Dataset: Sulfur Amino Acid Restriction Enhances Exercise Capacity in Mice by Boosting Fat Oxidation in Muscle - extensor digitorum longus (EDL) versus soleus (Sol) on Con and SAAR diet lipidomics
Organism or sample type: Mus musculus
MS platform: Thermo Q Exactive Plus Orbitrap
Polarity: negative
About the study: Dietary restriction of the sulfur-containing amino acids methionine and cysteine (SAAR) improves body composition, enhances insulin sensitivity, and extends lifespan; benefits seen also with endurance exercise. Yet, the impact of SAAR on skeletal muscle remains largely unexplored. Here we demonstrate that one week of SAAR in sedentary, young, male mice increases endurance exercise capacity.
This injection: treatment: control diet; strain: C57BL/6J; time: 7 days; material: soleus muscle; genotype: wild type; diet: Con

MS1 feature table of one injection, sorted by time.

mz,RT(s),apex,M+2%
772.666,902,5.5e5,-
725.669,902,4.2e5,-
603.573,902,2.6e5,-
555.535,902,2.5e5,-
758.958,902,2.0e5,-
798.604,902,2.0e5,-
536.523,902,2.0e5,-
930.596,902,1.9e5,-
978.686,902,1.8e5,-
642.569,902,1.6e5,-
463.452,902,1.6e5,-
571.497,903,8.8e5,33
663.629,903,8.7e5,12
848.541,903,6.0e5,-
730.539,903,5.5e5,-
951.714,903,3.1e5,-
535.520,903,2.9e5,-
824.540,903,2.6e5,-
581.526,903,2.1e5,-
515.389,903,1.3e5,-
915.597,903,1.1e5,-
753.577,903,1.1e5,-
998.766,903,1.1e5,-
848.498,903,9.7e4,-
828.612,905,8.6e5,-
695.505,905,5.8e5,-
727.639,905,5.3e5,-
649.515,905,2.6e5,-
818.306,905,2.2e5,-
952.628,905,2.0e5,-
670.472,905,1.9e5,-
912.637,905,1.9e5,-
788.548,905,1.7e5,-
679.629,905,1.4e5,-
888.513,905,9.6e4,-
610.542,906,8.1e5,-
874.553,906,5.2e5,-
808.278,906,4.8e5,36
703.660,906,4.5e5,-
835.299,906,3.5e5,-
671.492,906,2.9e5,-
902.611,906,2.8e5,-
796.561,906,2.4e5,-
613.516,906,2.3e5,-
697.587,906,1.6e5,-
825.633,906,1.4e5,-
866.590,906,1.3e5,-
861.592,907,8.1e5,-
840.621,907,7.2e5,-
667.496,907,3.4e5,-
699.940,907,2.8e5,-
751.577,907,2.6e5,-
818.593,907,1.8e5,-
864.657,907,1.5e5,-
204.904,907,1.2e5,-
586.498,907,1.1e5,-
856.611,907,1.1e5,-
271.119,907,1.0e5,-
726.637,909,9.4e5,-
762.544,909,9.1e5,-
815.590,909,7.4e5,-
976.625,909,4.9e5,-
870.580,909,3.4e5,33
599.446,909,2.5e5,35
977.683,909,1.9e5,-
728.643,909,1.7e5,-
988.624,909,1.4e5,-
649.459,909,1.3e5,-
507.478,909,1.3e5,-
764.527,909,1.3e5,-
882.621,910,4.4e5,26
626.338,910,3.6e5,-
852.611,910,3.2e5,-
493.250,910,3.0e5,-
493.265,910,2.6e5,-
563.771,910,1.8e5,-
509.457,910,1.7e5,-
897.595,910,1.4e5,-
693.552,910,1.2e5,-
467.410,910,1.1e5,-
925.663,910,9.9e4,-
878.626,912,9.2e5,-
599.319,912,5.4e5,47
723.592,912,9.9e4,-
561.453,913,7.3e5,-
772.584,913,3.7e5,-
854.625,913,2.7e5,-
683.196,913,1.9e5,-
780.513,913,1.8e5,-
631.605,913,1.5e5,-
801.561,913,1.3e5,-
813.596,914,7.1e5,-
849.596,914,5.0e5,-
847.416,914,2.9e5,-
845.850,914,2.4e5,-
761.702,914,2.0e5,-
605.589,914,1.8e5,-
685.192,914,1.7e5,-
813.707,914,1.7e5,-
627.131,914,1.2e5,-
620.525,914,1.2e5,-
709.644,914,1.0e5,-
856.652,916,7.8e5,16
789.540,916,6.8e5,-
832.607,916,6.6e5,-
796.628,916,3.3e5,-
677.646,916,2.5e5,-
951.675,916,2.2e5,-
730.617,916,2.1e5,-
866.541,916,1.7e5,-
918.624,916,1.5e5,-
955.521,916,1.3e5,-
784.503,916,1.3e5,-
890.550,916,1.2e5,-
609.546,916,1.2e5,-
850.555,916,1.2e5,-
795.631,916,1.1e5,-
727.174,917,6.5e5,-
754.619,917,3.8e5,-
683.594,917,2.8e5,-
776.619,917,2.7e5,-
826.469,917,2.3e5,-
725.641,917,2.2e5,-
900.509,917,1.2e5,-
611.489,917,1.2e5,-
767.688,917,1.0e5,-
787.657,919,4.5e5,-
757.611,919,4.1e5,-
725.899,919,2.9e5,-
863.687,919,1.9e5,-
886.558,919,1.8e5,-
914.603,919,1.7e5,-
652.480,920,5.8e5,-
772.629,920,5.5e5,-
756.555,920,5.4e5,-
775.238,920,3.2e5,-
773.872,920,3.1e5,-
837.541,920,2.5e5,-
952.678,920,1.5e5,-
996.788,920,1.2e5,-
393.374,920,1.2e5,-
650.038,920,1.1e5,-
556.539,920,1.1e5,-
717.676,920,9.9e4,-
805.728,920,9.3e4,-
808.605,921,9.7e5,39
621.474,921,8.3e5,-
696.486,921,7.8e5,-
745.609,921,6.7e5,-
437.436,921,4.0e5,-
692.516,921,2.8e5,-
733.708,921,2.5e5,-
635.490,921,2.4e5,-
669.469,921,1.9e5,-
723.545,921,1.8e5,-
695.491,921,1.2e5,-
605.457,921,1.1e5,-
664.309,921,1.1e5,-
858.623,923,1.0e6,-
741.663,923,9.6e5,-
980.703,923,7.2e5,-
874.558,923,5.0e5,-
729.616,923,3.8e5,-
836.632,923,3.4e5,-
961.734,923,1.8e5,-
983.875,923,1.5e5,-
682.610,923,1.4e5,-
956.690,923,1.2e5,-
581.434,923,1.2e5,-
688.529,923,1.1e5,-
881.647,923,1.1e5,-
914.655,923,1.0e5,-
717.572,923,9.8e4,-
679.636,924,8.5e5,-
889.700,924,6.2e5,18
885.641,924,4.8e5,-
822.644,924,3.9e5,-
293.212,924,2.8e5,-
788.660,924,2.3e5,-
857.592,924,1.8e5,-
791.712,924,1.6e5,-
311.223,924,1.1e5,-
667.600,924,1.1e5,-
608.454,924,1.0e5,-
949.697,924,9.6e4,-
744.275,924,9.5e4,-
973.699,924,9.5e4,-
771.520,925,3.4e5,-
647.635,925,3.2e5,-
815.562,925,2.5e5,-
223.028,925,2.2e5,-
761.925,925,1.3e5,-
832.548,927,8.2e5,-
677.435,927,7.4e5,-
582.547,927,4.4e5,-
784.628,927,2.7e5,-
747.518,927,1.9e5,-
580.396,927,1.4e5,-
813.541,927,1.2e5,-
832.503,927,1.1e5,-
467.410,927,1.0e5,-
826.558,928,9.6e5,17
844.651,928,5.3e5,-
816.613,928,5.3e5,-
609.559,928,2.5e5,-
763.716,928,2.2e5,-
888.688,928,2.0e5,-
643.498,928,1.1e5,-
478.252,928,1.0e5,-
241.108,928,9.4e4,-
954.643,930,2.5e5,-
653.528,930,1.7e5,-
625.048,930,1.5e5,-
822.608,930,1.4e5,-
896.594,930,1.1e5,-
255.197,930,1.1e5,-
647.574,930,1.0e5,-
777.731,930,9.8e4,-
932.317,931,9.5e5,-
749.559,931,8.9e5,-
678.530,931,7.0e5,-
529.426,931,5.3e5,-
610.541,931,4.9e5,-
624.056,931,1.7e5,-
848.810,931,1.4e5,-
820.775,931,1.2e5,-
337.311,931,1.2e5,-
775.593,932,6.1e5,-
637.505,932,4.3e5,-
876.574,932,3.5e5,-
799.566,932,2.5e5,-
796.546,932,1.8e5,-
756.632,932,1.7e5,-
848.593,932,1.7e5,-
731.694,932,1.3e5,-
775.866,932,1.1e5,-
599.490,934,6.8e5,-
806.622,934,4.6e5,-
517.405,934,3.9e5,-
567.281,934,2.9e5,-
285.271,934,1.4e5,-
521.494,934,1.1e5,-
627.304,935,3.3e5,-
718.533,935,3.1e5,-
661.505,935,2.7e5,-
827.726,935,1.6e5,-
946.657,935,1.4e5,-
939.676,937,1.5e5,-
288.995,937,1.1e5,-
948.677,938,8.1e5,-
748.387,938,6.2e5,-
608.563,938,3.5e5,-
834.526,938,2.7e5,-
481.426,938,2.3e5,-
491.484,938,2.1e5,-
839.558,938,1.6e5,-
695.484,939,9.8e5,38
819.632,939,9.2e5,-
979.699,939,7.4e5,-
898.654,939,7.2e5,-
725.561,939,6.2e5,-
740.560,939,5.8e5,-
922.651,939,5.6e5,-
721.508,939,4.6e5,-
309.102,939,4.1e5,-
257.819,939,4.0e5,-
263.950,939,3.9e5,-
255.822,939,3.7e5,-
806.654,939,3.7e5,-
764.562,939,3.7e5,-
201.802,939,2.8e5,-
995.788,939,2.4e5,-
997.762,939,2.3e5,-
883.694,939,1.9e5,-
852.575,939,1.9e5,-
966.637,939,1.8e5,-
265.947,939,1.7e5,-
301.130,939,1.7e5,-
865.578,939,1.5e5,-
834.562,939,1.4e5,-
377.086,941,1.0e6,-
804.615,941,9.9e5,-
828.657,941,6.2e5,-
341.109,941,5.7e5,-
955.701,941,5.6e5,38
801.611,941,5.4e5,-
671.491,941,5.4e5,-
404.105,941,5.3e5,-
411.158,941,5.2e5,-
900.572,941,4.9e5,-
982.719,941,4.7e5,-
744.591,941,4.3e5,-
309.174,941,4.3e5,-
463.284,941,3.6e5,-
804.583,941,3.3e5,-
379.083,941,3.1e5,-
644.472,941,3.0e5,-
841.625,941,2.8e5,-
353.201,941,2.8e5,-
337.236,941,2.8e5,-
733.566,941,2.7e5,-
490.302,941,2.7e5,-
499.308,941,2.6e5,-
810.648,941,2.5e5,-
231.087,941,2.4e5,-
980.749,941,2.4e5,-
702.617,941,2.1e5,-
365.268,941,2.1e5,-
397.226,941,2.0e5,-
952.672,941,2.0e5,-
329.161,941,1.9e5,-
279.164,941,1.9e5,-
852.658,941,1.9e5,-
686.569,941,1.9e5,-
231.124,941,1.8e5,-
201.077,941,1.8e5,-
273.098,941,1.7e5,-
865.666,941,1.6e5,-
981.765,941,1.5e5,-
359.172,941,1.4e5,-
345.156,941,1.4e5,-
202.903,941,1.3e5,-
468.282,941,1.3e5,-
949.765,941,1.3e5,-
283.119,941,1.3e5,-
299.259,941,1.2e5,-
943.649,941,1.1e5,-
341.161,941,1.0e5,-
691.556,942,9.5e5,35
806.572,942,6.6e5,-
626.530,942,5.2e5,-
242.176,942,4.3e5,-
790.632,942,4.2e5,-
245.103,942,3.6e5,-
285.207,942,3.4e5,-
201.113,942,3.1e5,-
333.156,942,3.0e5,-
257.140,942,2.9e5,-
717.573,942,2.8e5,-
229.108,942,2.7e5,-
215.129,942,2.7e5,-
668.517,942,2.7e5,-
243.160,942,2.7e5,-
249.150,942,2.6e5,-
259.119,942,2.6e5,-
243.124,942,2.6e5,-
889.672,942,2.6e5,-
973.810,942,2.5e5,-
728.533,942,2.4e5,-
315.181,942,2.3e5,-
843.677,942,2.3e5,-
241.108,942,2.1e5,-
204.904,942,2.1e5,-
615.442,942,2.0e5,-
671.587,942,2.0e5,-
257.176,942,1.9e5,-
227.093,942,1.9e5,-
271.119,942,1.9e5,-
257.103,942,1.9e5,-
315.145,942,1.9e5,-
784.546,942,1.9e5,-
877.704,942,1.8e5,-
299.187,942,1.8e5,-
287.114,942,1.7e5,-
281.176,942,1.7e5,-
679.982,942,1.6e5,-
313.239,942,1.6e5,-
217.108,942,1.6e5,-
749.704,942,1.5e5,-
241.145,942,1.5e5,-
301.202,942,1.4e5,-
691.662,942,1.4e5,-
227.129,942,1.4e5,-
287.150,942,1.4e5,-
343.213,942,1.4e5,-
285.134,942,1.4e5,-
243.087,942,1.3e5,-
259.155,942,1.3e5,-
572.502,942,1.3e5,-
271.155,942,1.3e5,-
417.213,942,1.2e5,-
331.177,942,1.2e5,-
789.734,942,1.1e5,-
771.632,944,6.5e5,22
854.673,944,5.9e5,-
774.637,944,5.4e5,-
903.633,944,4.2e5,-
831.661,944,4.2e5,-
215.093,944,4.0e5,-
473.400,944,3.3e5,-
273.135,944,3.3e5,-
728.642,944,2.9e5,-
698.606,944,2.4e5,-
844.892,944,2.2e5,-
229.144,944,2.1e5,-
930.648,944,2.1e5,-
761.592,944,1.8e5,-
659.552,944,1.7e5,-
311.150,944,1.5e5,-
325.166,944,1.5e5,-
